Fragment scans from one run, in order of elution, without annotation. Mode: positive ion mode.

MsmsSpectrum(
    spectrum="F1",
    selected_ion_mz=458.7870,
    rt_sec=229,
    peaks={239.1519: 92, 246.9823: 62, 247.0351: 78, 262.1397: 68, 282.0194: 82, 284.9814: 77, 291.0390: 100, 299.1190: 78, 328.9172: 65, 331.1805: 75, 335.9484: 31, 340.2306: 54, 346.0321: 87, 356.1443: 57, 367.8200: 52, 374.8368: 24, 385.0667: 49, 395.2607: 59, 400.9869: 64, 403.1295: 59, 406.8903: 52, 435.2160: 89}
)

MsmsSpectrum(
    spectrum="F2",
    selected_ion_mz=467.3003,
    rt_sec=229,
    peaks={203.1132: 75, 223.0168: 79, 274.9813: 60, 280.9745: 47, 287.9304: 95, 304.9903: 58, 309.0047: 67, 321.0020: 42, 327.2016: 54, 348.9849: 54, 356.9768: 86, 368.9180: 86, 369.0894: 71, 371.1095: 95, 371.3617: 100, 374.9668: 52, 376.1940: 88, 384.0755: 80, 394.9523: 64, 405.0187: 42, 406.9772: 63, 408.2322: 45, 439.8349: 70, 447.7316: 80}
)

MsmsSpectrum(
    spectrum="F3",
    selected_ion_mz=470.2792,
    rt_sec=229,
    peaks={177.1134: 80, 230.9935: 78, 237.0823: 59, 257.1717: 75, 269.0262: 69, 287.0643: 65, 305.9666: 64, 312.8975: 71, 323.1975: 63, 324.8804: 58, 328.1665: 83, 331.1680: 67, 365.1476: 68, 392.1945: 75, 393.0541: 73, 409.1738: 55, 425.2093: 100, 447.7360: 90, 451.1703: 90}
)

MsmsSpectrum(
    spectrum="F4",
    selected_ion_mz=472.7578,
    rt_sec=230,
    peaks={214.9191: 14, 229.9918: 18, 255.0998: 26, 291.9185: 12, 301.8136: 9, 309.0676: 13, 314.1983: 11, 315.1565: 15, 320.9063: 15, 320.9385: 20, 322.7508: 15, 323.1548: 19, 347.1701: 14, 355.9922: 9, 373.9929: 15, 375.1198: 14, 375.2063: 18, 377.0366: 10, 377.1564: 7, 410.0105: 15, 419.0902: 8, 435.9890: 12, 438.9717: 20, 447.2338: 19, 454.2454: 12, 469.7552: 53, 470.2573: 24, 472.7559: 100}
)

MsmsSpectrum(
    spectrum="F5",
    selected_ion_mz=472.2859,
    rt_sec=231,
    peaks={227.9892: 48, 253.1770: 20, 266.9933: 27, 277.0928: 29, 317.0076: 13, 317.9690: 26, 324.0217: 46, 334.1021: 41, 343.6633: 44, 348.9800: 35, 368.8711: 16, 379.0320: 23, 389.2536: 31, 390.9904: 28, 403.1040: 27, 406.0842: 19, 410.9527: 31, 460.7327: 27, 462.1960: 35, 469.2439: 65, 469.7416: 100}
)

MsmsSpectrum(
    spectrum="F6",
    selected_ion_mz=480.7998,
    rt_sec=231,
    peaks={177.1132: 39, 221.1401: 35, 243.0172: 40, 261.1289: 42, 267.1752: 27, 268.9700: 32, 283.1741: 33, 287.1450: 100, 301.0051: 49, 314.9737: 31, 324.7899: 28, 331.1755: 37, 337.1990: 30, 340.2464: 46, 343.0497: 30, 349.1862: 28, 349.2340: 24, 354.9941: 36, 369.2282: 18, 371.0249: 31, 373.2386: 28, 375.1963: 27, 392.2098: 31, 392.8322: 47, 393.8128: 19, 410.9122: 39, 419.2135: 38, 419.9599: 52, 420.0880: 28, 447.2307: 20, 461.0034: 49, 465.1997: 28}
)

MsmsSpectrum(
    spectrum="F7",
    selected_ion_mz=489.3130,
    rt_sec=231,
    peaks={177.1246: 74, 199.0932: 92, 201.1093: 65, 229.0048: 55, 229.9158: 51, 236.0882: 62, 261.1733: 57, 263.1496: 48, 287.1520: 47, 299.9694: 45, 314.0113: 57, 328.9307: 50, 342.9609: 100, 347.1712: 43, 349.2480: 83, 350.0542: 55, 353.2123: 69, 363.4158: 55, 374.8767: 66, 393.2142: 63, 396.8469: 61, 418.0315: 62, 450.8594: 44, 450.8945: 73, 469.2560: 66, 469.7498: 70}
)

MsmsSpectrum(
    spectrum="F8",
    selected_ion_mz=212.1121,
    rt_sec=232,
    peaks={180.0586: 46, 182.0875: 39, 197.0997: 48, 199.1228: 100, 200.1248: 22, 203.0381: 36}
)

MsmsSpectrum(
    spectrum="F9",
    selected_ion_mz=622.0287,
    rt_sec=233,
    peaks={192.0791: 17, 218.9545: 6, 247.9447: 12, 254.9638: 13, 256.9561: 9, 301.1800: 16, 309.0615: 8, 315.8710: 14, 327.0832: 21, 350.1644: 17, 354.8925: 9, 375.1972: 8, 385.1192: 10, 390.9672: 9, 395.9069: 12, 396.9311: 17, 418.8654: 14, 442.0265: 7, 454.2328: 8, 475.9839: 11, 490.3190: 14, 491.5401: 11, 494.4405: 15, 510.9136: 21, 511.1773: 9, 511.5635: 8, 540.0129: 13, 540.8423: 17, 541.0030: 9, 542.7887: 9, 554.7543: 7, 558.0120: 26, 562.9929: 10, 581.0026: 12, 617.9645: 6, 622.0275: 100}
)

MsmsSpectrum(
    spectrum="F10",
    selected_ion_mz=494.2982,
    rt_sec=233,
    peaks={199.0923: 40, 230.1232: 46, 233.1601: 57, 248.0271: 68, 258.9691: 69, 259.0469: 75, 285.0804: 58, 293.0161: 68, 297.0486: 91, 314.9619: 79, 315.9721: 77, 318.0762: 87, 331.1855: 73, 335.8562: 52, 340.8911: 79, 344.9388: 88, 349.1813: 82, 355.8404: 59, 358.9174: 58, 359.9903: 62, 365.0356: 56, 366.9661: 44, 369.0167: 44, 378.9758: 97, 388.8878: 57, 391.0402: 100, 429.8962: 49, 457.3169: 59, 458.8529: 58, 476.9735: 58, 479.2376: 79, 491.2583: 71, 491.2783: 89}
)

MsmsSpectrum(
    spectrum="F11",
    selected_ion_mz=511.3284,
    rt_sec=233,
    peaks={210.9542: 96, 241.1108: 61, 280.9639: 87, 284.1869: 52, 296.9325: 70, 309.1781: 74, 313.0130: 74, 318.9905: 83, 323.0676: 89, 328.1643: 71, 336.9338: 86, 351.1960: 51, 365.0457: 100, 367.0356: 87, 369.8980: 51, 389.2112: 83, 391.1927: 52, 394.0279: 55, 429.0067: 72, 436.9452: 59, 441.2522: 67, 479.2470: 86}
)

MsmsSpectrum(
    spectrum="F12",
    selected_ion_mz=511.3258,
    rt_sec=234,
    peaks={177.1098: 37, 210.9016: 58, 221.1485: 100, 243.1176: 76, 247.9663: 60, 258.1153: 55, 265.1608: 42, 282.1921: 40, 284.1452: 63, 303.9785: 38, 309.1933: 62, 313.0125: 37, 331.1808: 78, 360.9738: 53, 367.9300: 84, 369.9218: 46, 398.9834: 46, 405.0145: 40, 428.8832: 39, 433.9745: 43, 439.2391: 44, 442.1093: 44, 443.0151: 38, 450.3641: 42, 460.0076: 52, 481.2575: 38, 493.2957: 65}
)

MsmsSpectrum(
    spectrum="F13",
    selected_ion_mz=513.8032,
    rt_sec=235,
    peaks={177.1114: 57, 195.1242: 48, 203.1351: 46, 213.1087: 45, 215.0614: 48, 215.1174: 68, 240.1067: 67, 265.1669: 100, 283.1500: 56, 298.9563: 62, 308.0825: 42, 330.9281: 62, 331.1736: 45, 346.8817: 70, 358.8885: 78, 375.1907: 48, 388.9987: 44, 460.7435: 45, 480.7078: 44, 491.2528: 56, 499.9803: 49, 512.2581: 42}
)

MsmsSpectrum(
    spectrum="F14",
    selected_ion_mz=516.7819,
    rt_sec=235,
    peaks={166.0887: 12, 239.9908: 7, 268.9711: 8, 337.1213: 6, 339.0396: 9, 348.2056: 6, 351.9633: 10, 377.9803: 13, 378.7212: 6, 392.8671: 6, 404.0636: 8, 411.9223: 11, 418.8495: 8, 420.9716: 11, 442.1666: 8, 442.9764: 11, 451.9099: 11, 479.2307: 9, 492.2571: 9, 498.4763: 7, 513.7681: 11, 514.2238: 6, 514.2672: 16, 516.7825: 100}
)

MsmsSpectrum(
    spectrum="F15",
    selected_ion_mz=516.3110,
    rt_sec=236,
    peaks={177.1101: 100, 231.0577: 43, 305.1614: 44, 314.0045: 48, 321.1234: 44, 322.9226: 90, 324.8038: 54, 331.1909: 56, 339.9916: 52, 347.1545: 45, 349.9340: 44, 362.0565: 61, 369.0257: 38, 374.1025: 64, 378.8189: 66, 378.9949: 96, 406.8029: 37, 419.9602: 49, 435.2203: 53, 479.2122: 40, 482.7001: 48, 513.7695: 90, 513.9523: 38, 514.3444: 38, 514.7649: 55}
)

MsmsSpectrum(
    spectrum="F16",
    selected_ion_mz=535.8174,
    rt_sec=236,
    peaks={175.0955: 94, 221.1341: 52, 249.0654: 79, 333.0042: 57, 369.0166: 56, 371.1650: 52, 372.8851: 54, 375.1946: 79, 393.2188: 53, 398.1072: 61, 400.2567: 65, 437.2256: 100, 459.2725: 67, 481.2801: 68, 496.2444: 88, 525.2808: 52}
)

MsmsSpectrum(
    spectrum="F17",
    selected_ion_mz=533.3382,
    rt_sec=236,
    peaks={221.1499: 65, 268.0053: 93, 276.1373: 60, 322.9522: 45, 328.1018: 59, 334.8237: 46, 336.9958: 57, 350.9852: 68, 353.2142: 77, 362.0273: 87, 365.0768: 97, 382.7773: 62, 397.2469: 71, 403.1398: 100, 405.1165: 49, 422.8994: 93, 435.2212: 76, 436.2340: 47, 440.9085: 81, 463.2533: 52, 507.2842: 90, 525.2969: 70, 531.3071: 59}
)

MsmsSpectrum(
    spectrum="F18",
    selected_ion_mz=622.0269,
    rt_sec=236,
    peaks={295.0124: 10, 335.2711: 7, 336.0984: 12, 337.0968: 13, 357.9118: 9, 378.0458: 13, 381.0449: 11, 382.9917: 6, 397.3289: 5, 407.0934: 17, 416.9470: 11, 424.8823: 9, 430.9565: 10, 454.9618: 16, 455.9803: 10, 477.9810: 11, 478.0291: 14, 479.0061: 9, 483.9605: 8, 505.1124: 7, 530.9905: 6, 540.0077: 9, 541.0118: 24, 546.7838: 24, 554.7570: 16, 568.8981: 10, 584.1315: 9, 601.9689: 12, 603.0018: 15, 619.3887: 9, 622.0218: 100}
)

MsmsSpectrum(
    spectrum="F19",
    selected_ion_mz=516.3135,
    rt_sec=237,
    peaks={178.1243: 54, 241.9290: 59, 243.1228: 39, 246.9253: 35, 278.9029: 37, 284.1363: 42, 286.9126: 34, 308.0263: 51, 310.9826: 40, 317.0772: 43, 321.9083: 33, 336.9235: 48, 348.9470: 30, 354.9740: 43, 375.0451: 55, 375.0947: 49, 377.3264: 27, 380.4403: 65, 395.4814: 44, 397.0035: 31, 401.8788: 36, 414.9283: 100, 422.8723: 39, 424.9583: 47, 425.1335: 38, 435.2080: 42, 438.9995: 38, 451.5455: 30, 454.0309: 51, 497.2090: 30, 500.2676: 43, 513.2973: 63, 514.2836: 49}
)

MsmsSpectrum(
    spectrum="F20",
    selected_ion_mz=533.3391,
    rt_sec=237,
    peaks={166.0881: 57, 168.1052: 99, 177.1048: 65, 196.0410: 69, 199.1204: 73, 221.1465: 64, 230.1503: 49, 239.1541: 67, 284.1425: 100, 299.9872: 50, 309.1888: 59, 327.1985: 84, 345.0147: 60, 352.0857: 61, 352.9857: 56, 353.2087: 72, 385.1474: 50, 388.8895: 63, 391.2017: 49, 392.0286: 48, 406.9553: 56, 429.1491: 73, 435.2039: 58, 498.9868: 63, 502.4551: 48, 519.5117: 63, 525.2855: 50, 531.2146: 61}
)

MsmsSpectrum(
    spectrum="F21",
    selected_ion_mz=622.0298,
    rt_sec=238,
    peaks={258.9078: 7, 261.1623: 14, 290.9261: 7, 308.9504: 16, 311.8652: 7, 325.8609: 5, 353.1911: 12, 361.2027: 8, 366.8261: 7, 376.9375: 9, 395.3629: 10, 422.2567: 8, 429.0449: 8, 433.0512: 8, 452.0753: 8, 452.9661: 19, 468.9884: 4, 475.9958: 8, 477.9769: 8, 506.8769: 6, 509.6507: 5, 524.2601: 5, 525.1409: 9, 540.0121: 23, 540.8015: 8, 541.1978: 5, 543.1880: 13, 558.0114: 5, 560.8807: 8, 561.9918: 5, 565.3797: 8, 568.8289: 10, 573.1207: 8, 622.0361: 100}
)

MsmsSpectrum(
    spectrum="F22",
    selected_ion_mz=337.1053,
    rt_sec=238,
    peaks={179.0903: 7, 180.0933: 9, 181.0657: 8, 197.1030: 9, 198.0963: 6, 210.0685: 9, 225.0897: 100, 225.9601: 7, 226.0909: 14, 227.0982: 10, 227.9336: 5, 231.0909: 7, 243.0991: 4, 251.0145: 6, 256.2633: 26, 277.1345: 9, 310.9272: 5, 313.9337: 5, 319.1968: 9, 321.2535: 4, 326.0364: 9}
)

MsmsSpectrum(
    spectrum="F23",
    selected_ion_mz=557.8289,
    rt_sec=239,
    peaks={169.0005: 24, 177.1124: 58, 188.0971: 27, 221.1400: 31, 241.1107: 37, 241.9181: 23, 259.9283: 33, 284.0811: 26, 308.9699: 26, 327.2127: 31, 337.1160: 22, 339.0127: 23, 370.9579: 24, 388.9074: 97, 390.9002: 100, 391.1118: 26, 392.8969: 80, 393.2091: 46, 406.9110: 37, 408.9092: 59, 411.9055: 47, 422.9257: 32, 424.9980: 30, 432.7645: 31, 449.4118: 24, 455.2986: 23, 509.3113: 24, 523.2758: 43}
)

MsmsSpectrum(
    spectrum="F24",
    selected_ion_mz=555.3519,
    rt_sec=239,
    peaks={166.0922: 66, 171.0416: 24, 199.1209: 32, 222.1381: 32, 223.1562: 28, 257.9236: 35, 265.1689: 26, 283.1734: 27, 287.1445: 25, 300.0445: 35, 309.2024: 37, 323.0517: 28, 327.2177: 30, 347.0012: 41, 348.9629: 24, 384.1592: 32, 388.8964: 54, 390.9000: 100, 391.2071: 32, 395.9491: 23, 396.8419: 30, 406.9172: 75, 408.9128: 54, 409.9298: 36, 410.2693: 34, 415.2458: 44, 435.1884: 26, 436.2231: 24, 498.8327: 27, 535.2859: 35, 553.2978: 46}
)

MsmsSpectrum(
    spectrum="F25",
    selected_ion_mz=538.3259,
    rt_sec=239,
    peaks={175.0988: 66, 177.1195: 41, 193.1205: 29, 225.0124: 15, 233.0685: 31, 259.1122: 28, 298.9028: 17, 324.0821: 49, 344.0834: 29, 347.1828: 20, 350.9376: 37, 371.0783: 31, 381.4245: 47, 384.1948: 35, 384.8618: 27, 386.9449: 42, 387.2001: 51, 393.0843: 18, 404.0347: 36, 433.4782: 31, 457.0413: 28, 459.8775: 25, 460.9230: 21, 475.0749: 19, 476.2616: 17, 488.3352: 32, 498.8317: 29, 504.9568: 18, 523.3184: 28, 526.2954: 18, 535.2896: 100, 535.7960: 35, 536.2792: 31}
)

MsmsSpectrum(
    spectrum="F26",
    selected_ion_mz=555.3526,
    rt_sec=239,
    peaks={168.1028: 45, 177.1137: 100, 199.1264: 65, 215.0934: 55, 215.1782: 74, 221.1375: 81, 255.9017: 47, 267.1764: 57, 283.1647: 51, 297.0508: 71, 335.0917: 42, 355.0354: 42, 357.0661: 87, 370.9973: 46, 388.8880: 55, 391.1595: 76, 391.9673: 43, 406.9078: 81, 407.8751: 40, 408.9151: 74, 423.1912: 60, 446.8937: 54, 449.7440: 46, 451.4836: 49, 461.0258: 47, 464.6513: 43, 503.0676: 43, 526.9628: 56}
)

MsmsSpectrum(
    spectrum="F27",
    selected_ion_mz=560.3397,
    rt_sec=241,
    peaks={177.1131: 30, 199.0880: 26, 312.8879: 16, 321.8692: 22, 322.9210: 18, 326.0556: 18, 328.8861: 23, 373.9248: 31, 388.9632: 21, 391.1907: 31, 413.9539: 20, 445.1346: 22, 449.9680: 37, 469.0766: 22, 481.2525: 22, 501.0898: 20, 542.2557: 22, 543.0742: 24, 543.2052: 17, 545.0538: 21, 546.1881: 24, 548.9819: 28, 557.8015: 100}
)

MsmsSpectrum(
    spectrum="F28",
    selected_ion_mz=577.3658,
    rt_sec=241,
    peaks={177.1203: 26, 189.0381: 44, 221.1395: 100, 308.1400: 30, 309.1861: 39, 315.0071: 34, 327.2024: 42, 331.1717: 30, 340.9178: 39, 349.1936: 32, 353.2366: 37, 368.9102: 34, 375.2119: 54, 380.9730: 35, 382.0052: 30, 390.9442: 39, 391.1906: 30, 391.4206: 45, 408.0761: 33, 424.4995: 50, 435.9584: 29, 445.1647: 25, 463.2620: 28, 483.0133: 36, 500.9203: 29, 523.2700: 29, 557.3035: 32, 558.3287: 30}
)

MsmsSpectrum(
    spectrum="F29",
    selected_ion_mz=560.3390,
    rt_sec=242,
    peaks={185.0425: 42, 211.1446: 42, 219.1232: 67, 221.1747: 48, 234.9880: 67, 323.9958: 57, 330.7779: 41, 333.0162: 31, 340.9362: 49, 342.8643: 29, 348.0487: 61, 374.8430: 72, 379.1240: 40, 381.9829: 43, 384.0603: 37, 388.2036: 27, 399.0098: 41, 426.9459: 34, 440.9599: 49, 449.0478: 54, 458.9723: 51, 461.8445: 29, 463.2644: 43, 475.9280: 33, 479.1806: 55, 488.0786: 40, 502.8726: 58, 503.0820: 42, 508.2875: 29, 526.7396: 31, 539.0173: 63, 544.1649: 44, 557.2932: 100, 557.7878: 57}
)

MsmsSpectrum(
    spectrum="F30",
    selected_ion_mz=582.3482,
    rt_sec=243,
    peaks={188.1042: 44, 327.1963: 39, 338.9560: 34, 362.9751: 56, 366.8854: 53, 368.9106: 31, 394.7042: 34, 400.2622: 37, 401.3601: 29, 409.8682: 61, 416.2001: 57, 445.0225: 46, 447.0159: 50, 448.9805: 32, 450.0609: 45, 470.0003: 61, 479.2415: 40, 489.0098: 33, 523.2725: 35, 545.1355: 33, 569.3204: 44, 579.3148: 75, 579.3345: 100, 579.8302: 89, 580.3081: 79}
)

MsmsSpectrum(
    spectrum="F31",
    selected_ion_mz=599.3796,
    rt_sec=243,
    peaks={177.1165: 100, 199.1243: 53, 210.1149: 67, 219.1230: 71, 221.1440: 95, 231.0317: 44, 246.9732: 59, 285.0466: 57, 298.9770: 38, 311.1261: 40, 314.7589: 48, 326.7811: 37, 327.1826: 43, 349.1971: 41, 410.7932: 37, 416.2936: 40, 419.2254: 50, 435.2236: 49, 437.2425: 45, 441.2692: 44, 463.2719: 59, 507.9785: 41, 535.0035: 53, 567.3562: 44, 569.1857: 38, 576.9932: 39, 579.3071: 62, 596.2733: 39}
)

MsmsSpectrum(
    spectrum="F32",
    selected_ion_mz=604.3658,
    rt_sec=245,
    peaks={277.0225: 46, 287.1433: 48, 302.1460: 61, 329.9978: 60, 349.9209: 80, 356.1325: 100, 392.9730: 57, 407.8371: 46, 437.0019: 84, 437.0918: 53, 437.2360: 47, 438.6518: 45, 448.8417: 75, 467.4376: 52, 472.7986: 47, 492.1454: 35, 498.9393: 57, 509.2084: 45, 509.3085: 38, 510.8904: 45, 521.0005: 49, 552.2989: 39, 560.0018: 39, 601.3287: 90, 601.8367: 64, 602.3257: 79}
)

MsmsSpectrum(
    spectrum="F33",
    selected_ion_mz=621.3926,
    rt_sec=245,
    peaks={177.1120: 100, 188.0994: 38, 190.1285: 30, 199.1193: 42, 210.1216: 42, 220.1295: 31, 221.1336: 28, 230.1516: 31, 237.1311: 37, 283.1039: 32, 283.1736: 52, 287.1381: 32, 326.8868: 49, 374.9892: 41, 385.1180: 41, 396.9605: 44, 413.9569: 35, 428.2739: 27, 436.9151: 42, 463.2494: 36, 464.8224: 46, 466.8543: 43, 501.8963: 28, 514.9898: 35, 525.2767: 35}
)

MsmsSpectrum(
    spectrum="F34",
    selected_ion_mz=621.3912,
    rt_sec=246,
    peaks={166.0881: 76, 222.1394: 81, 265.1588: 69, 269.1168: 73, 282.1883: 58, 283.1723: 64, 309.1847: 56, 320.8236: 51, 321.1993: 60, 392.2094: 55, 400.9415: 66, 408.0078: 89, 411.9244: 68, 415.9775: 73, 420.0031: 54, 422.9085: 64, 435.2147: 53, 436.9420: 72, 437.0249: 53, 452.8682: 100, 459.0049: 64, 470.9784: 59, 488.9330: 81, 493.8816: 48, 505.0633: 46, 524.2683: 61, 529.0344: 60, 543.9879: 48, 546.8519: 48, 569.3185: 74, 608.2727: 47}
)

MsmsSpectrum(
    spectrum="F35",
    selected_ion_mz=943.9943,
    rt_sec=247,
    peaks={509.8616: 11, 546.9658: 16, 551.8035: 12, 591.1053: 17, 592.0049: 9, 594.9849: 7, 599.2051: 7, 601.9040: 11, 602.6602: 7, 613.3749: 11, 627.7766: 12, 633.8019: 12, 639.5913: 10, 641.0037: 17, 658.2109: 10, 661.7092: 14, 675.0220: 8, 676.8933: 17, 689.8658: 24, 716.7599: 7, 728.9307: 7, 747.8061: 11, 793.5610: 17, 798.0526: 10, 806.6791: 13, 822.7507: 11, 838.4206: 9, 868.0636: 10, 876.0790: 7, 883.9269: 12, 886.8500: 17, 900.7184: 9, 909.4014: 9, 918.3069: 9, 940.1965: 15, 943.9911: 100}
)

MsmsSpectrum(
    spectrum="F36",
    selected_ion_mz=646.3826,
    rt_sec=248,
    peaks={177.1119: 100, 188.0979: 40, 210.1154: 44, 217.1123: 45, 221.1417: 44, 232.1301: 34, 305.1589: 49, 309.1818: 36, 359.1827: 42, 384.9298: 28, 397.2460: 52, 412.8718: 30, 422.7901: 28, 454.8467: 43, 467.7803: 39, 485.2065: 36, 497.1793: 38, 504.3113: 28, 509.3044: 29, 545.6030: 37, 551.3062: 27, 593.2180: 30}
)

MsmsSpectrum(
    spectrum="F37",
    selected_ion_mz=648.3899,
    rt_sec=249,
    peaks={199.0878: 34, 213.1147: 53, 236.1346: 33, 247.9597: 36, 288.9199: 37, 318.2087: 40, 336.2041: 36, 337.1028: 27, 349.3064: 39, 367.1398: 33, 394.2100: 28, 403.9641: 33, 423.1351: 29, 428.8552: 31, 461.1685: 37, 468.7670: 30, 486.0616: 36, 486.6975: 41, 493.9211: 28, 507.2858: 25, 524.2780: 35, 525.0027: 45, 527.0002: 32, 535.9417: 39, 536.6782: 35, 538.9059: 32, 550.2959: 28, 550.8567: 44, 558.0010: 27, 584.9431: 40, 619.3876: 31, 645.3467: 70, 645.8503: 100}
)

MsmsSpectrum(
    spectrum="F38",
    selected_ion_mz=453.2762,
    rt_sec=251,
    peaks={166.0915: 61, 240.1505: 60, 249.1066: 44, 258.9381: 49, 261.1385: 43, 262.1253: 80, 262.8726: 39, 284.1357: 43, 349.1805: 100, 366.9595: 54, 391.1800: 42, 391.2953: 41, 392.0933: 42, 393.2100: 38, 399.2268: 51, 409.1870: 42, 419.2362: 39, 437.1200: 42, 437.9003: 41, 447.7258: 62}
)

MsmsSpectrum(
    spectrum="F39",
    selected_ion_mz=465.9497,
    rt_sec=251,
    peaks={287.1472: 100, 293.2086: 65, 334.2027: 49, 344.9140: 52, 359.2639: 62, 437.2371: 51, 463.2531: 71}
)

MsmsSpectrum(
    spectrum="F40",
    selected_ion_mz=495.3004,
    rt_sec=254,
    peaks={249.0106: 62, 249.1187: 89, 327.2029: 68, 328.9062: 89, 345.9413: 86, 349.2010: 70, 391.1936: 73, 408.2152: 64, 409.1725: 73, 419.2242: 75, 435.2202: 70, 437.2313: 83, 469.7485: 72, 482.2562: 100}
)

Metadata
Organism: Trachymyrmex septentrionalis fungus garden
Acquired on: maXis
Material: fungus garden
Extract: dichloromethane/methanol
Method: C18 reversed phase, ESI, maXis Q-TOF
Study: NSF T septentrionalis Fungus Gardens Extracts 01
